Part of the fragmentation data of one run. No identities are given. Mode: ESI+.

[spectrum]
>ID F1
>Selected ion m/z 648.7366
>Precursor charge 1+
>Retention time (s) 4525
# Peak m/z	relative abundance
648.3257	1
648.3765	1
648.4277	1
648.4778	1
648.5240	1
648.5684	1
648.7399	100

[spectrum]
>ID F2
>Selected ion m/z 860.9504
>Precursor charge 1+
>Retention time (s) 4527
# Peak m/z	relative abundance
184.0736	43
185.0773	8
282.3161	14
296.3318	29
300.3267	100
328.3577	9
338.3785	12
352.3943	23
356.3893	68
842.9435	15
860.9538	59

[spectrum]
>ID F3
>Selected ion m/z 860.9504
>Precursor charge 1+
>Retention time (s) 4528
# Peak m/z	relative abundance
184.0168	10
300.3365	81
301.3031	6
328.3705	8
356.4271	81
504.4176	4
604.4778	7
800.8755	4
843.0751	100
844.0500	47

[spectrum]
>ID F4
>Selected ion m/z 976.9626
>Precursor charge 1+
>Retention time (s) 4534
# Peak m/z	relative abundance
145.1576	56
184.8584	67
201.1279	100
216.8292	50
237.2918	58
292.7752	54
304.7095	78
337.2155	52
353.8755	70
357.8401	54
468.3139	60
493.8971	61
508.2857	62
540.2985	58
552.0656	54
817.4538	66
900.2052	54

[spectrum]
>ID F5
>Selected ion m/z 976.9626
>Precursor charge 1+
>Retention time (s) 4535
# Peak m/z	relative abundance
426.1752	19
577.7377	15
591.0054	12
591.7717	26
677.8275	47
693.6635	15
695.8309	20
703.9296	36
748.9081	14
780.4774	18
797.6453	12
891.8778	14
916.9684	23
917.8674	17
932.7162	19
938.1619	12
939.1352	14
941.0295	12
942.3328	16
945.5561	19
959.1036	100
960.0687	40

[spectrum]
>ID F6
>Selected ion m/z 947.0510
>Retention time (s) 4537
# Peak m/z	relative abundance
591.6599	8
625.1461	6
645.6921	6
647.7125	49
663.9348	6
672.7052	5
673.6788	48
675.7913	10
752.8368	6
782.7307	14
783.9189	6
850.0594	5
861.7716	8
862.7101	6
886.7962	18
888.0228	15
889.1454	13
889.8481	9
910.9599	9
911.8815	7
928.8469	49
929.9274	100

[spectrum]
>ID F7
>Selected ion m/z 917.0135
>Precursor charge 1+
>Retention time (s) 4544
# Peak m/z	relative abundance
603.8243	9
617.6611	13
631.9355	5
633.3094	6
634.5940	7
643.6190	7
647.5275	7
659.8213	5
660.5524	6
782.5535	14
783.7225	12
831.7969	7
832.7790	9
856.8872	25
858.0067	19
859.1544	47
880.9992	10
881.8663	8
898.8406	49
899.9340	100
900.8302	6
908.3060	5

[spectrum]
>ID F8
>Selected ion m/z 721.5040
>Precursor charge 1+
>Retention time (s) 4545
# Peak m/z	relative abundance
184.0736	100
185.0773	10
300.3266	11
310.3474	15
338.3781	7
340.3949	6
356.3900	6

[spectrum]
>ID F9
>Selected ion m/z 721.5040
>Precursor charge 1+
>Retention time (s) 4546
# Peak m/z	relative abundance
184.0036	100
272.2905	31
300.3435	67
310.3480	31
338.4002	28
464.6953	13
534.4871	10
576.8927	9
580.7086	21
591.6492	10
597.6036	18
632.9677	13
660.6783	9
661.6642	42
663.6182	28
677.7128	10
678.7969	9
679.6877	11
685.7384	20
702.7852	42
703.7368	82
704.7930	22

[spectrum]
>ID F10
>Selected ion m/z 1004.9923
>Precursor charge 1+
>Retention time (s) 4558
# Peak m/z	relative abundance
513.5186	13
703.8093	17
705.8491	21
717.8115	14
723.6561	19
732.0149	22
745.8597	13
782.7681	14
810.7940	16
811.7872	14
888.2276	14
920.0625	26
922.9401	16
943.9507	35
945.0519	37
945.7552	21
946.9554	32
968.8215	19
969.7584	20
986.8630	100
987.9670	40
995.9520	27

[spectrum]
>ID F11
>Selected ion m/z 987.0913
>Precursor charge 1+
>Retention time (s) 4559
# Peak m/z	relative abundance
577.5946	6
603.6715	14
605.6736	6
631.8138	8
634.7974	4
685.7929	5
687.7983	53
688.8895	5
701.7673	5
713.8414	9
782.8180	8
783.7267	5
924.9735	5
927.0718	15
928.8568	17
942.9029	5
943.8698	6
950.7044	12
955.0953	7
968.9101	34
970.0999	100
978.5164	5

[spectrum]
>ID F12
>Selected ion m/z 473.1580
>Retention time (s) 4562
# Peak m/z	relative abundance
103.0754	15
116.9684	6
195.0363	85
237.0836	55
325.1644	4
361.1576	29
417.2199	100

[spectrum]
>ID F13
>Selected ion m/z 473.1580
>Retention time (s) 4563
# Peak m/z	relative abundance
194.9970	10
237.0411	100
413.2304	13
415.3291	4
417.2273	63
454.4262	11
455.4247	20
456.4627	6

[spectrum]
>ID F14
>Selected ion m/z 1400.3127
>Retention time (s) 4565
# Peak m/z	relative abundance
441.9251	6
489.5916	4
532.8712	5
655.7850	4
667.0251	4
688.7406	6
749.8371	5
764.8831	5
942.9807	6
954.9944	6
1158.8406	6
1191.2781	5
1227.2286	9
1301.4292	5
1312.2899	5
1340.3513	15
1341.3774	6
1342.5692	6
1364.2310	4
1381.6218	11
1382.5948	45
1383.4357	100

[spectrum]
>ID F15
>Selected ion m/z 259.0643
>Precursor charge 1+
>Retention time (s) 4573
# Peak m/z	relative abundance
123.0880	8
127.1017	6
147.1195	10
151.1788	6
152.0288	8
157.0565	8
159.0916	7
161.1255	6
173.0260	9
175.0913	7
184.9352	13
195.1877	7
199.0625	55
201.1044	17
203.2563	19
216.2441	27
217.1348	37
231.2339	7
240.2313	24
241.2361	100
242.1590	38
249.7606	7

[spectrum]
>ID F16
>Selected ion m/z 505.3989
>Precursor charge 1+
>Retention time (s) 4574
# Peak m/z	relative abundance
371.0966	4
429.4447	5
431.4114	5
445.4381	24
446.4176	5
447.3271	33
461.5218	7
462.8042	5
469.2892	9
470.5654	4
477.5652	4
486.6715	14
487.5404	100
488.4824	24
497.1150	17

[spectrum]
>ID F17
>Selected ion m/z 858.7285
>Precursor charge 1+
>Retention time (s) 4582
# Peak m/z	relative abundance
184.0024	100
504.4520	10
573.3231	5
574.3752	4
575.0676	7
594.6783	5
601.7467	9
602.4253	11
622.9022	4
773.9304	7
798.8602	11
799.7121	10
840.2236	7
840.9036	16
841.8133	8

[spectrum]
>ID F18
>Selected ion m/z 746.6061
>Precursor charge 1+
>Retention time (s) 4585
# Peak m/z	relative abundance
184.0055	84
605.6006	100
623.5454	4
686.6028	5
703.5058	54
727.8425	4
728.7195	12
729.5358	6

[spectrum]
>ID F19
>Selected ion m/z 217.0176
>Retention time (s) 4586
# Peak m/z	relative abundance
114.1306	12
115.1175	6
155.1167	19
157.0374	100
157.8975	4
159.1532	5
161.2104	5
173.1228	16
174.0453	4
175.1554	10
189.2046	4
192.0816	4
198.2508	4
199.1164	23
200.1143	6

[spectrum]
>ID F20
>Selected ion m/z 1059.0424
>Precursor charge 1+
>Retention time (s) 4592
# Peak m/z	relative abundance
679.6173	9
759.9902	13
762.6101	9
780.6785	12
782.7976	9
786.5059	9
796.3809	10
803.7828	13
825.1070	9
854.8134	13
867.9323	9
886.4122	9
968.9824	9
971.0341	9
974.3260	28
998.7433	15
1000.0026	18
1000.9949	16
1001.7481	15
1040.9729	59
1042.1501	100
1042.9531	10

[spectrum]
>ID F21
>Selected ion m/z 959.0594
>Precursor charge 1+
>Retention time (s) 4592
# Peak m/z	relative abundance
97.1012	7
106.8448	4
111.1170	6
111.9025	5
139.0328	4
148.9960	4
166.2181	4
172.9137	4
283.9606	6
421.6519	4
482.1841	4
565.0084	5
576.4731	5
646.7289	5
659.5978	12
790.5324	4
796.5144	6
925.2485	5
941.0563	5
959.0677	100

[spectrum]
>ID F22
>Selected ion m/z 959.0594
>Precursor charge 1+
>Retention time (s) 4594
# Peak m/z	relative abundance
575.6418	9
576.5542	18
577.7090	12
603.7000	14
631.8083	9
646.8784	9
657.8265	10
659.7070	32
675.7557	13
685.6840	8
687.7355	7
796.6365	9
874.6537	9
896.6651	8
898.9869	21
899.8879	25
901.0800	45
923.0371	13
924.0529	13
940.9403	71
942.0222	100
950.6407	9

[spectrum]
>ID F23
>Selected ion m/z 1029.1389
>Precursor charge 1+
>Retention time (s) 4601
# Peak m/z	relative abundance
561.6288	8
673.5084	7
685.5082	7
701.9883	7
759.5729	6
774.7693	6
924.7726	7
940.9605	9
941.8423	10
943.6527	7
944.5570	12
947.4495	8
966.4026	6
968.6957	27
969.9009	27
970.8757	19
971.6453	7
993.1174	11
994.0073	11
998.9177	7
1010.9688	93
1012.0637	100

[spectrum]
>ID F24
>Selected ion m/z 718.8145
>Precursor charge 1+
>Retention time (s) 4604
# Peak m/z	relative abundance
184.0736	14
718.8168	100

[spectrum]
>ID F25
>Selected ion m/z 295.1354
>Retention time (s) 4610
# Peak m/z	relative abundance
99.0870	4
153.0711	5
159.1373	4
178.9770	15
181.1849	4
193.1122	4
207.2107	10
221.2006	5
234.0863	4
235.0939	28
237.2162	31
253.1502	16
259.2519	10
263.3012	4
267.2318	8
276.2562	11
277.2225	100
278.1836	18

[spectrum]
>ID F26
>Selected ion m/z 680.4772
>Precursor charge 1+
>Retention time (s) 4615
# Peak m/z	relative abundance
301.1669	4
356.3286	6
438.6585	4
537.3707	4
546.8423	5
567.5751	5
568.4916	7
595.3813	12
599.3668	5
618.6605	5
619.5298	6
620.4618	21
621.3862	13
622.4296	13
623.3779	21
624.4941	31
635.0904	4
644.9771	7
645.6689	4
662.5291	100
663.5017	38
664.4411	4

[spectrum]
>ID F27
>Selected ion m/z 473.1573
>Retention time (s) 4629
# Peak m/z	relative abundance
195.0210	12
237.0548	100
413.2696	9
415.3480	11
417.2812	70
454.4221	11
455.4367	26
456.4876	6

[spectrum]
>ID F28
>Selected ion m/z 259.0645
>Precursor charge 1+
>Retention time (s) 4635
# Peak m/z	relative abundance
109.1099	7
123.1063	6
133.0569	7
134.0514	7
145.0529	5
152.1659	6
156.9848	29
161.1711	5
163.1281	6
171.1956	17
177.0784	13
189.0321	6
199.1934	55
201.1151	9
203.1346	7
212.1756	10
216.1196	10
217.0952	67
224.1397	9
231.2789	12
241.2732	100
242.2128	26

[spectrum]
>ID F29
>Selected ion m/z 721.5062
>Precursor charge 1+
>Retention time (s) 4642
# Peak m/z	relative abundance
184.0651	100
185.1131	13
397.3228	21
548.7558	17
549.6694	16
550.7952	20
580.7777	18
597.6662	25
606.7376	12
633.4432	15
636.3984	16
637.2879	12
659.7170	14
660.8502	20
661.5573	71
662.6007	17
663.5538	40
685.7208	23
686.7546	12
702.8856	48
703.8262	84
704.6281	14

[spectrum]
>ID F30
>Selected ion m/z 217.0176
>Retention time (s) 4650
# Peak m/z	relative abundance
59.0893	23
111.0708	6
114.0277	11
115.0444	6
129.0046	7
141.0299	5
147.1652	6
149.1525	6
155.0238	20
156.0497	11
157.0668	100
157.9308	19
173.0956	33
175.1790	7
189.1774	5
198.1984	10
199.1958	32

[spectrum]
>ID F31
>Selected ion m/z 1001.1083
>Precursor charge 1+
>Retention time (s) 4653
# Peak m/z	relative abundance
700.6033	7
728.8655	11
783.7443	11
836.6583	8
855.0043	11
856.8124	10
861.1226	9
867.5595	8
881.8100	7
883.6471	8
916.5547	11
938.9056	7
939.8754	12
940.8786	46
941.7869	22
943.6393	24
957.0093	7
965.2709	8
966.1561	7
971.1034	9
982.9963	100
983.8932	67

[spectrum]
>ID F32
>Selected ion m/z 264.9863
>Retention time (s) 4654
# Peak m/z	relative abundance
95.0854	4
97.1010	4
109.1012	4
207.0033	5
221.9929	7
222.9771	100
223.9785	16
241.9879	5
247.2427	6
264.9873	28

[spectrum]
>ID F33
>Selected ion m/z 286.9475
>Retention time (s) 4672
# Peak m/z	relative abundance
104.9679	100
123.0986	4
177.1496	6
205.0574	7
213.2052	6
225.2055	6
226.2264	13
227.2056	12
229.1772	16
245.1516	13
268.2814	23
269.2606	28

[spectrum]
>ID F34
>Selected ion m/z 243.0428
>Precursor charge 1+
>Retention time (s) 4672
# Peak m/z	relative abundance
96.9739	6
122.9534	8
139.9688	20
139.9799	9
140.9643	8
140.9813	4
141.9657	26
141.9964	100
142.9804	14
143.9644	4
160.0071	12
165.9657	17
165.9965	35
167.9645	6
182.9747	30
182.9930	9
183.0231	36
183.9763	48
184.0067	8
184.9910	46
201.0340	6

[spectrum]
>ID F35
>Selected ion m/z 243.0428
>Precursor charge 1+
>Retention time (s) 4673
# Peak m/z	relative abundance
182.1335	12
183.0274	100
183.9742	25
201.0658	7
224.2761	5
225.2035	9

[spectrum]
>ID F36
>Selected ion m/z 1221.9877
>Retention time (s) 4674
# Peak m/z	relative abundance
823.7687	18
969.8425	17
1008.0215	13
1010.4991	13
1086.6129	17
1106.9211	17
1128.0902	15
1134.2153	30
1136.2036	19
1144.7863	15
1159.1660	20
1162.1908	57
1163.8505	13
1164.7107	22
1176.3369	16
1181.8606	14
1186.1042	18
1190.1953	21
1192.6219	19
1203.5276	38
1204.2573	100
1205.6168	17

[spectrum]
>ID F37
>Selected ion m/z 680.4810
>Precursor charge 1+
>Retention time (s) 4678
# Peak m/z	relative abundance
439.3618	6
492.9397	6
495.7158	6
553.8172	6
567.3575	8
568.4882	10
595.1938	28
598.4523	9
604.5081	5
606.4260	6
608.5030	8
618.7966	7
620.3685	27
621.4162	17
622.6602	50
623.5342	7
624.5684	29
636.4769	5
644.4503	22
662.5378	100
663.5455	36
671.2230	4

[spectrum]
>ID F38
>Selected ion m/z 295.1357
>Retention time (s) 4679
# Peak m/z	relative abundance
123.0361	6
135.0435	5
137.0554	7
177.2022	5
179.0269	15
207.1716	8
221.1475	8
231.1669	6
235.0987	22
237.1140	36
249.2141	11
251.2171	5
253.1608	10
259.2697	8
276.2358	9
277.1749	100
278.1668	17

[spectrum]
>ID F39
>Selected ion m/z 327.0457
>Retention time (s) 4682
# Peak m/z	relative abundance
98.9840	16
141.9967	5
174.9930	5
183.0228	12
197.0790	4
223.9950	20
224.9793	37
249.9744	11
266.0058	27
266.9862	100
267.0100	34
267.9937	7

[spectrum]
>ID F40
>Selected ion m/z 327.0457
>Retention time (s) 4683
# Peak m/z	relative abundance
89.0338	8
133.0648	12
137.0069	12
174.9573	11
181.1394	8
183.0949	15
197.0912	34
225.1813	7
245.1616	8
251.0009	54
253.2615	17
265.3197	9
266.3096	11
267.1666	100
268.1873	20
269.0873	22
285.2161	26
290.3487	5
291.2810	10
308.2739	31
309.2516	80
310.2708	18

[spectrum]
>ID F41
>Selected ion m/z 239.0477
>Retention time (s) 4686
# Peak m/z	relative abundance
116.9682	38
117.9714	17
138.0007	50
138.9846	4
156.0113	6
162.0008	26
179.0273	83
180.0113	5
180.9953	36
182.1543	5
195.0365	46
196.0400	100
197.0402	29

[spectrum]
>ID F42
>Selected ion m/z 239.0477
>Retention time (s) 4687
# Peak m/z	relative abundance
179.0028	85
182.1682	4
195.0165	49
196.0245	100
197.0168	20
221.1582	15

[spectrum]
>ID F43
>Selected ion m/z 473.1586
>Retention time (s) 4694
# Peak m/z	relative abundance
103.0755	6
104.9923	23
116.9681	4
195.0365	66
211.0954	4
237.0834	47
296.9430	4
361.1572	30
414.8926	6
417.2195	100

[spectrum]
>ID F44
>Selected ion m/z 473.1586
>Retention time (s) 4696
# Peak m/z	relative abundance
195.0834	13
237.0604	100
287.0826	6
289.1329	4
413.2649	17
415.3416	8
417.2962	68
454.4665	10
455.4286	26

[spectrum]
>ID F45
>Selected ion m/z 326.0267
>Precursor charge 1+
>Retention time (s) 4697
# Peak m/z	relative abundance
222.9938	6
223.9786	18
224.9793	77
266.0064	36
266.9899	100

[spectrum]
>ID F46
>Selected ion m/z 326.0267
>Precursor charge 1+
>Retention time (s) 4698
# Peak m/z	relative abundance
153.2010	7
181.2081	21
182.2007	13
183.1967	12
207.2030	10
209.1925	11
237.2177	8
244.1884	7
251.1831	10
265.1997	31
266.0750	91
267.1373	31
268.0786	22
269.3024	9
280.3471	8
283.3284	17
284.2872	9
289.3468	11
290.3468	23
307.3438	100
308.2662	76
309.1621	30

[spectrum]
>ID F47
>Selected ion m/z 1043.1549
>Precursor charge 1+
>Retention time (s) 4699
# Peak m/z	relative abundance
631.7241	11
715.7662	11
770.8333	12
824.7676	17
854.7746	21
859.8463	11
879.6953	22
880.8585	25
881.8954	23
957.9439	33
958.8706	42
960.8104	26
969.0949	21
970.0385	15
982.5352	33
983.3244	38
984.0806	27
985.6846	24
1007.3498	26
1025.2462	79
1026.2188	100
1034.2653	15

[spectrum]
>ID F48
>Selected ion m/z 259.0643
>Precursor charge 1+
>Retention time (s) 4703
# Peak m/z	relative abundance
124.1668	14
131.0793	8
146.0919	9
156.9951	34
173.1027	9
177.0319	8
181.2321	17
189.1784	11
198.1761	21
199.0696	60
200.1222	12
201.1232	10
203.1177	21
205.0899	14
212.1755	10
213.1373	19
217.0763	100
223.1571	21
230.0373	9
240.1518	52
241.2242	91
242.2578	37

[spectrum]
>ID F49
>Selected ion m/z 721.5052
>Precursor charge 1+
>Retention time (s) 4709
# Peak m/z	relative abundance
183.9731	68
184.9978	9
397.3060	14
580.5432	13
597.6758	15
605.7509	12
606.8594	9
608.7182	9
636.1240	11
637.1584	16
639.2723	10
650.7100	9
659.3304	12
661.3187	74
662.4886	28
663.4037	33
677.8857	10
685.7147	25
686.8066	12
702.6297	26
703.7017	100
704.6909	23

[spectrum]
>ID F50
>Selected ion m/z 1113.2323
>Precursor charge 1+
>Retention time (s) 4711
# Peak m/z	relative abundance
504.7043	9
631.4001	9
825.7180	11
860.7799	11
867.4540	11
884.9709	10
977.3580	10
1007.5370	15
1012.8408	11
1028.3230	52
1030.9164	13
1053.1885	61
1054.0951	32
1055.5338	18
1066.7550	10
1068.3395	10
1069.0952	10
1070.1729	16
1077.0114	17
1091.5059	13
1095.2009	74
1096.1246	100

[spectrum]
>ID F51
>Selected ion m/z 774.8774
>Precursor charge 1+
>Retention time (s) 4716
# Peak m/z	relative abundance
184.0740	3
774.8804	100

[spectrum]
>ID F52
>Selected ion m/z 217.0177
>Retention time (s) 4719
# Peak m/z	relative abundance
114.1210	6
118.0776	4
147.1503	4
155.1307	28
156.1715	6
157.0490	100
157.9914	23
173.0504	44
175.0377	6
176.0692	7
199.1464	35
200.1205	5

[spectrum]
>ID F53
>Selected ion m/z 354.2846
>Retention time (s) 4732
# Peak m/z	relative abundance
103.0360	100
175.0313	51
294.2508	6
336.2916	17
337.2408	19

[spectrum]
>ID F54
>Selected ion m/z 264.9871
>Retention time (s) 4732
# Peak m/z	relative abundance
207.0035	9
221.9931	7
222.9772	100
223.9786	15
247.2427	12
264.9873	77

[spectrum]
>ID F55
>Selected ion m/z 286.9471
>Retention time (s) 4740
# Peak m/z	relative abundance
104.9238	100
114.0677	5
137.1563	4
205.0914	12
213.1938	8
226.1432	19
227.1516	12
229.0826	19
231.1584	6
241.1151	5
244.1214	11
245.0662	9
246.1526	6
251.3053	4
259.2524	5
268.2447	25
269.2157	45
270.1458	6

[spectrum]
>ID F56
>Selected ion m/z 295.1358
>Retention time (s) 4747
# Peak m/z	relative abundance
123.0690	5
157.0656	5
179.1271	14
207.1482	7
221.2148	6
233.2245	5
235.0846	18
236.1667	9
237.0979	27
239.2608	6
249.2851	8
253.2004	10
259.3138	8
276.2128	12
277.2647	100
278.2237	14

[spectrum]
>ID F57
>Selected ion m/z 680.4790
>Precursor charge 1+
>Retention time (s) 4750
# Peak m/z	relative abundance
323.2519	6
567.4629	7
568.4919	6
595.2990	25
596.1860	11
598.4154	8
599.1384	7
605.5326	6
608.5901	11
620.0186	23
620.6265	13
621.3716	13
622.6316	43
623.6074	12
624.4588	42
635.6685	8
638.5009	6
644.5086	9
645.6039	6
661.9332	44
662.6693	100
663.5984	34

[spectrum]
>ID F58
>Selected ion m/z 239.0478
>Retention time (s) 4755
# Peak m/z	relative abundance
116.9683	48
117.9715	22
138.0008	59
138.9851	4
156.0115	7
162.0009	30
179.0274	76
180.0115	7
180.9954	39
182.1545	7
195.0366	48
196.0400	100
197.0407	31

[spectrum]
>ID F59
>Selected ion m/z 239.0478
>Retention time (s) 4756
# Peak m/z	relative abundance
178.9883	87
181.0480	4
195.0004	51
196.0012	100
196.9756	21
221.2276	20

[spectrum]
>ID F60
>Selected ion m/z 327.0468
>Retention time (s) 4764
# Peak m/z	relative abundance
98.9841	20
141.9964	6
174.9927	8
183.0230	13
197.0789	5
223.9950	19
224.9796	38
233.0370	5
249.9744	13
266.0057	23
266.9866	100
267.0104	30
267.9937	6

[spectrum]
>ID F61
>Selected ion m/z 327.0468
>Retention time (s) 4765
# Peak m/z	relative abundance
123.0739	9
133.0417	11
136.9892	13
175.0540	12
177.1131	9
182.9670	17
195.1321	9
197.1140	25
245.0719	15
250.9435	53
253.2306	15
265.2054	9
266.1291	20
267.0938	100
268.0826	7
269.1579	17
283.2452	11
291.2053	19
308.2823	27
309.2066	62
310.1490	15
318.2773	7

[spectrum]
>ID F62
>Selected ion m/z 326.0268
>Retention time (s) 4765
# Peak m/z	relative abundance
223.9789	11
224.9795	41
266.0066	37
266.9901	100

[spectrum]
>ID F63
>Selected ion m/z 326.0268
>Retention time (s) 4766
# Peak m/z	relative abundance
86.1185	9
123.0649	10
181.0808	21
193.1464	16
207.2166	8
237.2101	10
238.2802	8
252.2809	11
263.2327	9
265.0772	36
266.0468	68
267.1310	30
268.3185	11
269.2097	8
280.3213	7
281.3110	14
284.2209	18
289.3541	14
290.2135	8
307.2841	91
308.2955	100
309.3067	32

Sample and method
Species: Homo sapiens
Instrument: LTQ Orbitrap Velos
Sample: time: 12 hours; method: lipidomics, positive mode; material: Calu-3 2B4 cells; treatment: MERS-CoV delta4b mutant infection
Title: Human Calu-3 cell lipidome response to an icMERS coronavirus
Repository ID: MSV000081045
